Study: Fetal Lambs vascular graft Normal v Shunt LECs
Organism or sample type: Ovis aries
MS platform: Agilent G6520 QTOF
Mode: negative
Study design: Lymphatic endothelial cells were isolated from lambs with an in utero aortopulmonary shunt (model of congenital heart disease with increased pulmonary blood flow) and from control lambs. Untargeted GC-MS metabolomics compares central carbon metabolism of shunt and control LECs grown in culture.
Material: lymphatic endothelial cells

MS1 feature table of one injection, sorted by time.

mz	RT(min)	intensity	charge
158.046	11.83	2.0e3	-
218.949	11.83	1.8e3	-
697.853	11.83	1.7e3	-
173.005	11.83	1.6e3	-
430.881	11.83	1.4e3	-
514.897	11.83	1.4e3	-
710.833	11.83	1.3e3	-
176.055	11.85	3.8e3	-
198.038	11.85	2.6e3	-
437.991	11.85	1.6e3	-
258.944	11.85	1.4e3	-
372.020	11.85	1.3e3	-
324.926	11.86	1.5e3	-
470.868	11.86	1.3e3	-
646.869	11.88	2.2e3	-
446.911	11.88	2.0e3	-
718.757	11.90	3.4e3	-
482.870	11.90	3.3e3	-
998.689	11.90	1.5e3	-
207.007	11.91	1.7e3	-
218.982	11.91	1.7e3	-
324.919	11.93	1.7e3	-
758.753	11.93	1.5e3	-
255.108	11.93	1.3e3	-
550.860	11.96	2.4e3	-
324.093	11.98	3.7e3	-
468.855	11.98	2.7e3	-
686.864	11.98	1.8e3	-
670.840	11.98	1.7e3	-
192.993	11.98	1.5e3	-
610.919	11.98	1.4e3	-
244.965	11.98	1.3e3	-
195.084	12.00	1.8e3	-
562.804	12.00	1.7e3	-
221.018	12.01	3.8e3	-
826.750	12.01	1.5e3	-
588.837	12.03	2.4e3	-
242.966	12.03	2.1e3	-
1080.689	12.03	1.4e3	-
444.894	12.05	3.7e3	-
382.970	12.06	2.3e3	-
728.862	12.06	1.3e3	-
207.002	12.08	2.0e3	-
252.902	12.08	1.9e3	-
218.982	12.08	1.6e3	-
162.967	12.08	1.5e3	-
694.800	12.08	1.4e3	-
540.909	12.11	4.0e3	-
116.071	12.11	2.3e3	-
680.954	12.11	2.2e3	-
488.926	12.11	1.8e3	-
402.790	12.11	1.7e3	-
758.754	12.11	1.7e3	-
564.873	12.13	3.1e3	-
864.731	12.13	1.7e3	-
551.028	12.13	1.6e3	-
998.682	12.13	1.3e3	-
710.844	12.15	1.4e3	-
398.983	12.15	1.4e3	-
958.972	12.15	1.3e3	-
406.926	12.16	1.8e3	-
758.763	12.16	1.5e3	-
628.836	12.16	1.5e3	-
574.892	12.16	1.4e3	-
652.798	12.18	1.8e3	-
680.930	12.20	2.0e3	-
840.764	12.20	1.3e3	-
195.080	12.23	1.4e3	-
594.893	12.25	1.7e3	-
247.984	12.26	2.1e3	-
333.058	12.28	2.0e3	-
1036.657	12.28	1.6e3	-
172.957	12.30	2.9e3	-
652.792	12.30	1.9e3	-
504.959	12.31	1.7e3	-
464.973	12.31	1.6e3	-
178.979	12.31	1.5e3	-
710.831	12.31	1.4e3	-
477.990	12.31	1.4e3	-
611.939	12.31	1.3e3	-
154.947	12.35	2.5e3	-
631.877	12.35	2.1e3	-
632.851	12.36	1.6e3	-
501.944	12.38	1.8e3	-
706.982	12.38	1.7e3	-
447.942	12.38	1.6e3	-
218.972	12.38	1.6e3	-
464.987	12.40	1.8e3	-
248.981	12.41	4.0e3	-
676.925	12.41	1.5e3	-
538.890	12.41	1.5e3	-
666.919	12.41	1.4e3	-
570.954	12.43	1.8e3	-
171.138	12.43	1.8e3	-
543.955	12.43	1.7e3	-
410.405	12.43	1.5e3	-
610.949	12.45	1.5e3	-
432.932	12.45	1.3e3	-
340.953	12.45	1.3e3	-
628.828	12.46	1.4e3	-
